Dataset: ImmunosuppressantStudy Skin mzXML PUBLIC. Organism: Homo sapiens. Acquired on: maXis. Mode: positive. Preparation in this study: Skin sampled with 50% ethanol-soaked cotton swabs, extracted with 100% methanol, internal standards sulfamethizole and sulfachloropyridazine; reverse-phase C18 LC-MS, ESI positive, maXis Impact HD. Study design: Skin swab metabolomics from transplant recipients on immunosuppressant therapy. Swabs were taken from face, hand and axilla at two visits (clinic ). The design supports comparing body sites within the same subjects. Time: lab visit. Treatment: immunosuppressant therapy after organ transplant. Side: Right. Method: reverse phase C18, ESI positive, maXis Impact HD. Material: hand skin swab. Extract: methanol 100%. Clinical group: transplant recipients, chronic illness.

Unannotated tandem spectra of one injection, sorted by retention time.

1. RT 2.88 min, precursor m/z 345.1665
# abundant, 33-100%
181.0499
# less abundant, 8-33%
137.0598, 140.0436, 163.0756, 177.0918, 182.0534
# low abundance, 0-8%
97.0276, 99.0058, 103.0508, 107.0492, 110.0367, 123.0070, 123.0450, 129.0833, 135.0807, 138.0295, 142.0281, 149.0896, 151.0748, 159.0751, 180.8783, 181.1033, 224.0817, 229.0365, 238.0970, 240.0332, 241.0741, 264.8900

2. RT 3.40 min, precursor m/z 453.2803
# abundant, 33-100%
451.2642, 453.2823
# less abundant, 8-33%
267.1706, 433.2567, 435.2672, 451.2326
# low abundance, 0-8%
111.0608, 135.0841, 151.0367, 151.0722, 153.0946, 159.0788, 161.0608, 163.0762, 177.0546, 188.1249, 191.0718, 211.0734, 213.1039, 223.1002, 239.1058, 273.1952, 277.1232, 325.1818, 330.0443, 351.1897, 371.1364, 387.1698

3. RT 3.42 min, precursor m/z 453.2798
# abundant, 33-100%
451.2657, 453.2827
# less abundant, 8-33%
105.0690, 137.0625, 191.1056, 435.2714, 451.2302
# low abundance, 0-8%
93.0712, 123.0807, 149.1027, 163.0863, 195.0471, 199.0770, 205.0954, 209.0759, 210.1023, 212.0668, 229.0894, 252.1380, 257.0216, 260.1246, 265.0912, 295.1509, 309.0262, 319.2262, 433.3275, 435.2056, 451.1424

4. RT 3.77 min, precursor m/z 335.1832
# abundant, 33-100%
335.1825
# less abundant, 8-33%
85.0565, 119.0875, 203.0926
# low abundance, 0-8%
91.0560, 105.0702, 118.9832, 122.0394, 127.0802, 137.0620, 138.0984, 148.9951, 156.9849, 157.9921, 199.0942, 220.0697, 229.1482, 233.0976, 234.1797, 265.8764

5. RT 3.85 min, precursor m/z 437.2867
# abundant, 33-100%
435.2349, 437.2852
# less abundant, 8-33%
109.0635, 133.1032, 167.0730, 417.2587, 419.2810, 435.2672
# low abundance, 0-8%
99.0455, 139.1144, 147.0462, 153.0477, 160.1093, 171.1149, 182.0489, 203.1408, 213.1529, 254.0548, 269.1515, 271.0547, 287.1657, 289.1791, 327.0861, 371.1737, 377.2266, 379.2308, 392.1896, 407.2162

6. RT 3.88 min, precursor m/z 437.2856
# abundant, 33-100%
435.2398, 435.2712, 437.2896
# less abundant, 8-33%
165.0898, 195.0627, 337.1539, 377.2329, 419.2732, 435.1897
# low abundance, 0-8%
81.0694, 133.0987, 135.0827, 147.0786, 149.0924, 151.0695, 159.0478, 167.1036, 176.1109, 182.0562, 183.1111, 189.1122, 199.0687, 236.1068, 237.0936, 272.0656, 296.0517, 333.1230, 434.2252

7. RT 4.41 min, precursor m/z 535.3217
# abundant, 33-100%
533.3030, 535.3233
# less abundant, 8-33%
89.0591, 102.0667, 147.1194, 149.0654, 150.0447, 157.0621, 161.0574, 163.0703, 168.0365, 177.0534, 207.0954, 213.1119, 221.0928, 251.1205, 265.1449, 267.1575, 307.1573, 333.1660, 335.1850, 349.2005, 379.2043, 417.2196, 419.2077, 437.2434, 475.2640, 477.2531

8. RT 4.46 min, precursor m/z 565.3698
# abundant, 33-100%
563.3546, 565.3699
# less abundant, 8-33%
83.0481, 147.0422, 191.0971, 251.1279, 267.1656, 349.1976, 351.2153, 363.2483, 379.1985, 447.3196, 533.2695
# low abundance, 0-8%
123.0480, 123.0821, 125.0652, 147.1243, 151.0753, 161.1313, 180.0784, 195.1348, 207.0851, 299.1328, 355.0099, 409.2236, 423.2058, 490.6614, 547.7048

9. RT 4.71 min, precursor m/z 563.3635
# abundant, 33-100%
563.3572
# less abundant, 8-33%
85.0674, 119.0548, 137.0934, 161.1313, 177.0564, 183.1000, 187.1153, 191.0751, 199.1386, 213.1065, 237.0437, 265.1418, 275.1988, 335.2121, 347.1888, 373.2297, 401.1968, 433.1223, 447.2645, 505.3113, 517.3157, 561.3336
# low abundance, 0-8%
143.1085, 264.0868, 271.0971, 279.1500, 422.2763

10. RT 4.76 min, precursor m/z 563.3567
# abundant, 33-100%
227.1284, 561.3415, 563.3532
# less abundant, 8-33%
107.0863, 109.1042, 114.0671, 121.0601, 125.0955, 151.1149, 157.0847, 175.1011, 213.1123, 231.1233, 245.1383, 249.1416, 249.2308, 267.1564, 363.2099, 371.2461, 401.2068, 415.2362, 447.2665, 503.2953, 507.3050, 545.3492, 561.2576
# low abundance, 0-8%
169.1045, 207.1000

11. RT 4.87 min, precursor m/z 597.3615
# abundant, 33-100%
597.3576
# less abundant, 8-33%
143.1064, 184.0730, 205.1259, 225.1079, 227.1258, 245.1381, 277.1842, 353.2389, 409.2635, 410.2274, 455.2108, 595.3387
# low abundance, 0-8%
97.0677, 142.0933, 151.9878, 167.0882, 175.0949, 177.1696, 191.1438, 267.1218, 291.1109, 295.1991, 319.1981, 329.1585, 371.2378, 579.3328, 581.3367

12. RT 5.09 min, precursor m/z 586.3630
# abundant, 33-100%
189.1120, 227.1281
# less abundant, 8-33%
97.1018, 120.9579, 125.0975, 135.1195, 143.1015, 153.0914, 165.0905, 175.0974, 183.0993, 209.1220, 213.1152, 217.1588, 228.1351, 245.0702, 245.1441, 277.1773, 289.1430, 365.2022, 383.2039, 397.2221, 398.2284, 401.2169, 535.2936, 553.2949, 571.3154, 584.2710

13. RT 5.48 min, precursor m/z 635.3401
# abundant, 33-100%
249.1110, 635.3400
# less abundant, 8-33%
227.1254, 409.2149, 447.2352, 475.2290, 633.3525
# low abundance, 0-8%
125.0652, 129.1015, 175.1117, 181.1222, 191.0760, 207.0680, 211.0809, 223.0903, 228.1288, 241.1426, 251.1282, 280.1325, 283.1504, 365.1753, 381.1974, 410.2229, 411.2388, 448.2408, 459.1887, 477.2416, 632.3547

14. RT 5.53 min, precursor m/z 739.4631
# abundant, 33-100%
739.4611
# less abundant, 8-33%
149.1338, 189.1113, 227.1259, 271.1664, 305.1772, 311.1341, 349.2051, 387.2469, 388.2392, 399.2374, 409.2174, 421.2073, 451.2528, 465.2517, 467.2706, 537.3463, 551.3484, 563.3207, 581.3423, 736.4404, 737.4050, 737.4571
# low abundance, 0-8%
137.1380, 179.1087, 287.1369, 353.2289, 485.2892

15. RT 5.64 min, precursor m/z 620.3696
# abundant, 33-100%
227.1262, 228.1298, 397.2188, 413.9747, 415.2376, 477.9915, 540.0056, 617.3686
# less abundant, 8-33%
125.0960, 171.1011, 189.1124, 245.1393, 261.1504, 266.9264, 289.9446, 331.9558, 351.9620, 373.9691, 393.9664, 398.2242, 435.2352, 455.9910, 475.9970, 477.0003, 558.0156, 559.0351, 585.3229, 618.3550

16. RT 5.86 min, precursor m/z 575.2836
# abundant, 33-100%
575.2835
# less abundant, 8-33%
456.3359
# low abundance, 0-8%
83.0881, 93.0699, 95.0826, 125.0956, 139.0733, 141.0909, 142.9452, 151.0097, 175.0711, 181.1250, 195.0710, 201.1351, 209.1595, 227.1285, 228.0824, 242.1915, 275.1112, 277.2072, 349.2279, 361.2019, 367.2645, 379.2068, 403.2501, 455.3309, 501.3059, 573.3726

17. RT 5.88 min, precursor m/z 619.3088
# abundant, 33-100%
619.3080
# less abundant, 8-33%
540.0060
# low abundance, 0-8%
125.1017, 177.0898, 188.0072, 201.1333, 205.0839, 227.1250, 247.9357, 249.1080, 253.1982, 289.9442, 294.9352, 307.1454, 319.1869, 371.9708, 397.2179, 411.2401, 413.9747, 416.2337, 455.9849, 475.9878, 476.9905, 477.9877, 478.9860, 499.3594, 558.0226, 617.3624

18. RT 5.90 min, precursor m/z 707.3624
# abundant, 33-100%
707.3606
# less abundant, 8-33%
607.4257
# low abundance, 0-8%
87.0459, 121.1027, 123.0799, 125.0968, 139.1154, 145.1047, 163.1116, 165.0657, 184.0736, 189.1092, 227.1312, 257.1524, 299.2603, 333.1860, 353.1771, 353.2299, 387.2045, 438.1828, 549.3392, 587.4121, 588.4177, 605.4167, 606.4257, 704.3747, 705.3617, 705.4110

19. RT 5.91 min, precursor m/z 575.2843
# abundant, 33-100%
575.2834
# less abundant, 8-33%
125.0919, 189.1119, 225.1124, 227.1264, 456.3306, 557.3331
# low abundance, 0-8%
95.0866, 107.0842, 109.1050, 116.0794, 121.0491, 135.0863, 137.0981, 153.0915, 180.0383, 180.1078, 181.0953, 212.0464, 243.0447, 262.1487, 273.0154, 301.2029, 309.2711, 371.2395, 391.2336, 455.2326, 505.3219

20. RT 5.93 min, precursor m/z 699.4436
# abundant, 33-100%
605.4241, 699.4432
# less abundant, 8-33%
606.4269
# low abundance, 0-8%
95.0864, 144.1110, 183.1137, 189.1083, 190.1120, 199.1501, 209.0789, 217.1442, 221.2471, 227.1262, 228.1425, 250.2317, 321.0935, 355.2157, 388.2381, 399.2505, 416.2684, 437.1905, 459.2425, 563.3492, 600.4730, 605.3114, 681.4352, 696.4138, 697.4298

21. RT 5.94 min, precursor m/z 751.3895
# abundant, 33-100%
751.3877
# less abundant, 8-33%
111.0469, 113.0613, 123.0427, 151.0782, 175.1385, 209.1145, 247.2073, 276.2002, 281.1348, 341.2604, 421.2220, 443.1982, 517.3712, 526.3074, 551.2765, 568.3231, 649.4470, 650.3635, 650.4443, 651.4572, 731.4184, 748.4254, 749.4069
# low abundance, 0-8%
315.1901, 385.2922, 407.1907, 436.1554

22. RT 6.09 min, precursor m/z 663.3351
# abundant, 33-100%
663.3338
# low abundance, 0-8%
123.0807, 145.1015, 153.1387, 165.0904, 178.1169, 189.1217, 203.0981, 205.1199, 227.1271, 229.1550, 251.1237, 367.1822, 367.2948, 385.2255, 396.2777, 397.2694, 413.2540, 430.2939, 455.0880, 503.2760, 507.3160, 543.3817, 544.3915, 562.4025, 563.4029, 563.6700, 661.3494

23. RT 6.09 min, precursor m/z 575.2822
# abundant, 33-100%
575.2825
# less abundant, 8-33%
455.3349
# low abundance, 0-8%
93.0679, 95.0854, 103.0913, 135.0446, 153.0880, 164.1178, 183.1755, 184.0741, 189.1093, 229.1166, 245.1403, 267.1213, 273.1436, 293.2162, 318.1630, 397.2218, 456.3367, 462.2788, 475.2914, 495.3271, 511.3247, 519.3490, 527.3107, 559.3272, 573.2964, 573.4088

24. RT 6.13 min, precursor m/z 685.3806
# abundant, 33-100%
605.4217
# less abundant, 8-33%
113.0972, 125.1000, 133.0853, 171.1057, 175.1202, 179.1043, 202.1485, 213.1121, 226.1404, 227.1088, 231.1238, 245.1518, 251.0828, 283.1358, 283.1772, 287.1600, 309.1672, 337.2278, 353.2724, 363.2161, 433.1232, 585.4313, 606.4199, 607.4280, 621.3128, 683.3630, 683.4238

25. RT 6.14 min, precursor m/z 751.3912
# abundant, 33-100%
751.3878
# less abundant, 8-33%
650.4505, 749.4345
# low abundance, 0-8%
97.1031, 109.0594, 125.0988, 163.1170, 178.0986, 181.1198, 184.0663, 209.1136, 227.1312, 287.2031, 299.1471, 355.2282, 407.2030, 437.2149, 525.3168, 567.3649, 577.2887, 597.4039, 632.4307, 649.4490, 651.4480, 709.4243, 733.4114, 747.3964, 748.4312

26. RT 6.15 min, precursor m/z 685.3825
# abundant, 33-100%
605.4221
# less abundant, 8-33%
97.0638, 121.0625, 141.0791, 149.1289, 151.0735, 155.1069, 181.1236, 184.0782, 197.0760, 229.1514, 237.1974, 245.1577, 261.1891, 385.1729, 389.2574, 395.2547, 399.2493, 436.2868, 483.3086, 497.2658, 519.3546, 606.4258, 607.4340, 683.2917, 683.3348, 683.4100, 683.4481

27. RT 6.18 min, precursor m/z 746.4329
# abundant, 33-100%
649.4514, 650.4534
# less abundant, 8-33%
189.1142, 227.1267, 651.4475
# low abundance, 0-8%
109.0998, 111.0461, 125.0965, 135.0702, 137.0913, 161.1239, 163.1169, 184.0780, 193.0707, 245.1381, 347.1818, 367.2143, 396.1910, 399.2427, 447.3475, 533.3115, 541.3287, 549.3378, 577.3397, 649.5964, 649.7405, 701.4139, 744.4208

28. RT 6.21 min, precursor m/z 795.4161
# abundant, 33-100%
795.4158
# less abundant, 8-33%
99.0454, 113.9310, 163.1091, 293.1425, 381.1778, 399.2288, 694.4808, 695.4842, 792.4349, 793.4563
# low abundance, 0-8%
121.0996, 140.0754, 157.0985, 175.0973, 177.1125, 191.0999, 227.1267, 231.1057, 283.2810, 293.2039, 327.2027, 333.2098, 383.1867, 393.2983, 416.2619, 448.1350, 481.2339

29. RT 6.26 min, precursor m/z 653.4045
# abundant, 33-100%
653.4014
# less abundant, 8-33%
609.3580
# low abundance, 0-8%
123.1198, 137.0960, 137.1170, 167.0702, 171.1020, 171.1202, 188.1140, 189.1115, 227.1278, 229.1558, 259.1718, 307.2087, 370.2249, 399.2314, 400.2417, 449.2113, 507.2987, 537.3419, 542.3423, 575.4117, 607.3109, 610.3691, 650.3971, 650.4446, 651.3465, 651.4020

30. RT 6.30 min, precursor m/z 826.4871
# abundant, 33-100%
189.1110, 227.1281, 245.1380, 313.2743, 483.3700
# less abundant, 8-33%
125.0995, 228.1325, 246.1410, 314.2772, 484.3708
# low abundance, 0-8%
95.0767, 111.1068, 152.1549, 166.1010, 167.1086, 183.1028, 185.1132, 190.1169, 211.1340, 239.2391, 240.2340, 315.2757, 355.2239, 474.3370, 483.2393, 483.3060, 511.2305, 823.4810

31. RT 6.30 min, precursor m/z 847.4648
# abundant, 33-100%
847.4662
# less abundant, 8-33%
189.1093, 227.1255, 304.0959, 314.2757, 591.2232, 659.3617, 751.5130
# low abundance, 0-8%
168.1012, 184.0723, 211.0977, 221.0781, 246.1406, 313.2745, 349.2119, 403.1898, 406.1547, 420.2043, 441.2438, 465.2425, 471.2477, 484.3741, 485.3746, 592.3372, 685.4109, 843.4616, 845.4570, 845.5399

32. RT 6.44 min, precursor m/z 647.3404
# abundant, 33-100%
647.3420
# less abundant, 8-33%
91.0560, 133.0887, 184.0743, 189.1142, 527.3965
# low abundance, 0-8%
90.9762, 109.0918, 135.1188, 161.1020, 165.1324, 190.0773, 225.1236, 227.1281, 235.0674, 246.1970, 253.1415, 263.1333, 271.1732, 309.2434, 335.2525, 348.2253, 361.1981, 388.2440, 439.3214, 496.1293, 503.2831, 645.3883

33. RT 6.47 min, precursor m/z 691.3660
# abundant, 33-100%
691.3643
# low abundance, 0-8%
107.0843, 133.0801, 139.1084, 167.1100, 171.0953, 177.1137, 184.0740, 192.1254, 213.1121, 231.1087, 235.1314, 237.1879, 246.1499, 253.1508, 277.2184, 349.1658, 391.2818, 394.2943, 433.2993, 436.2716, 453.2210, 465.2898, 470.3379, 506.2914, 571.4261, 631.4154, 689.4183

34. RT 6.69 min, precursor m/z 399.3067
# abundant, 33-100%
399.3065
# less abundant, 8-33%
296.2937
# low abundance, 0-8%
78.9901, 93.0716, 97.0945, 129.0175, 135.1147, 141.0905, 146.0535, 151.0778, 157.9817, 177.0471, 203.0580, 213.0361, 233.0195, 239.2358, 296.3386, 297.2967, 310.3073

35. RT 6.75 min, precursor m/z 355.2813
# abundant, 33-100%
355.2812
# less abundant, 8-33%
99.0791, 105.0700, 353.3508
# low abundance, 0-8%
91.0540, 107.0621, 135.0793, 197.1260, 259.1361, 263.2381, 353.1998

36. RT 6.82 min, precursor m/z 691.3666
# abundant, 33-100%
691.3675
# less abundant, 8-33%
125.0978, 227.1288, 689.4375
# low abundance, 0-8%
91.0554, 111.0459, 111.0774, 127.0820, 133.0883, 139.0779, 171.0998, 174.9207, 177.1259, 184.0760, 189.1155, 201.1615, 222.0948, 245.1397, 248.1723, 272.1211, 278.1726, 279.1579, 283.2599, 303.2802, 309.2220, 309.2816, 415.2420, 519.3252

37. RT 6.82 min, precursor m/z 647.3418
# abundant, 33-100%
647.3397
# low abundance, 0-8%
89.0622, 91.0578, 120.0826, 133.0985, 139.0854, 141.0945, 148.1211, 171.1079, 181.0761, 203.1764, 215.1752, 221.1520, 225.1233, 229.1631, 249.1149, 251.1048, 283.1516, 301.1787, 333.1406, 349.1548, 391.2972, 407.1942, 431.2570, 527.3884, 528.3979, 645.3700, 645.3906

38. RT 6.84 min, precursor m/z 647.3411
# abundant, 33-100%
647.3407
# less abundant, 8-33%
527.3914, 645.3988
# low abundance, 0-8%
119.0865, 125.0921, 127.1136, 134.1022, 151.0710, 169.8928, 171.1489, 177.1298, 193.0735, 203.1410, 213.0745, 213.1094, 215.1785, 279.8162, 283.2595, 330.2107, 347.2507, 359.2220, 395.2059, 423.3220, 435.3258, 487.1746, 489.3185, 528.3905, 645.3427

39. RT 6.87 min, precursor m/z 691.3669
# abundant, 33-100%
691.3694
# less abundant, 8-33%
257.1523, 311.2952
# low abundance, 0-8%
86.0956, 97.1129, 133.0827, 137.0978, 155.1067, 171.1078, 184.0750, 189.1174, 215.1523, 227.1265, 245.1368, 246.1223, 263.1594, 283.1766, 291.1907, 308.2010, 333.2032, 338.2788, 481.3508, 505.3519, 571.4287, 576.3992, 688.4081, 689.4230, 689.4506

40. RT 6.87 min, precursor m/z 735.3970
# abundant, 33-100%
735.3947
# less abundant, 8-33%
733.4504
# low abundance, 0-8%
125.0998, 144.0705, 149.0956, 184.0738, 206.0837, 209.1050, 214.1661, 227.1230, 228.1307, 231.1273, 239.1584, 263.2079, 273.1607, 293.2112, 391.2488, 413.2210, 415.2151, 439.2473, 475.2667, 485.2472, 545.3316, 546.3702, 549.3741, 633.4572, 634.4638, 719.4635

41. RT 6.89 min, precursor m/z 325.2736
# abundant, 33-100%
186.2206
# less abundant, 8-33%
85.0455, 93.0699, 97.0559, 109.1071, 111.0754, 135.0771, 144.1516, 149.1342, 184.2162, 186.1885, 187.2251, 286.1509

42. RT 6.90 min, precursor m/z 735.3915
# abundant, 33-100%
733.4550, 735.3944
# less abundant, 8-33%
109.1009, 145.1000, 193.1244, 195.0988, 209.0645, 233.0748, 241.1208, 250.1561, 275.1950, 287.1475, 299.1469, 309.2749, 311.2879, 312.2977, 349.2814, 362.2439, 393.2157, 411.1424, 417.2873, 505.3154, 530.3492, 615.4401, 634.4527, 635.4183, 639.5031, 733.2871

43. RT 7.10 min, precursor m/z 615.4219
# abundant, 33-100%
615.4227
# less abundant, 8-33%
242.1389, 311.2942, 312.2958, 317.1788, 377.2093, 425.3475
# low abundance, 0-8%
80.0433, 89.0589, 90.0686, 103.0812, 124.0783, 133.0861, 135.1186, 143.0561, 153.0840, 166.0906, 167.0973, 169.0930, 190.1210, 199.1189, 205.1237, 215.1080, 283.1747, 318.1795, 323.1356, 556.2902, 613.4031

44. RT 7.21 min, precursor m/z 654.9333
# abundant, 33-100%
283.2630
# less abundant, 8-33%
133.0868, 284.2668
# low abundance, 0-8%
89.0595, 95.0861, 119.0876, 131.0709, 177.1111, 184.0729, 265.1661, 285.2697, 311.2937, 333.1876, 377.2220, 595.3325, 653.4235

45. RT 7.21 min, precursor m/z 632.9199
# abundant, 33-100%
283.2631
# less abundant, 8-33%
284.2654
# low abundance, 0-8%
89.0603, 133.0846, 177.1128, 221.1391, 285.2697, 311.2972, 377.2147, 613.3398, 631.4187

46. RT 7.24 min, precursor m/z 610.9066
# abundant, 33-100%
283.2632
# less abundant, 8-33%
284.2661
# low abundance, 0-8%
89.0602, 133.0860, 177.1105, 285.2715, 311.2930, 333.1872, 377.2141

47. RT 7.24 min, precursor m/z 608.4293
# abundant, 33-100%
283.2624
# less abundant, 8-33%
284.2655
# low abundance, 0-8%
89.0590, 133.0863, 177.1138, 285.2683, 377.2162

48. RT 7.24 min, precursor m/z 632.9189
# abundant, 33-100%
283.2627
# less abundant, 8-33%
133.0862, 177.1106, 284.2675, 311.2942, 333.1649, 631.4107
# low abundance, 0-8%
89.0599, 95.0864, 97.0304, 125.0912, 166.0908, 190.1185, 193.1233, 201.0837, 283.1741, 312.2964, 331.1685, 335.1850, 347.2173, 378.2158, 380.2378, 421.2329, 469.3043, 487.2887, 613.3915, 629.4092, 631.3461

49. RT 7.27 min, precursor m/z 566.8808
# abundant, 33-100%
283.2631
# less abundant, 8-33%
284.2659
# low abundance, 0-8%
89.0605, 133.0864, 177.1115, 285.2708, 377.2148

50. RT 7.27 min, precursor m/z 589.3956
# abundant, 33-100%
283.2632
# less abundant, 8-33%
284.2662
# low abundance, 0-8%
89.0590, 95.0844, 109.1018, 121.1020, 131.0715, 133.0872, 177.1134, 221.1399, 227.1257, 285.2712, 311.2924, 317.1687, 333.1964, 377.2168, 411.3630, 421.2393, 587.3378

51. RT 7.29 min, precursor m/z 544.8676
# abundant, 33-100%
283.2628
# less abundant, 8-33%
284.2661
# low abundance, 0-8%
87.0444, 89.0611, 95.0871, 109.1014, 133.0849, 177.1118, 283.1707, 377.2130
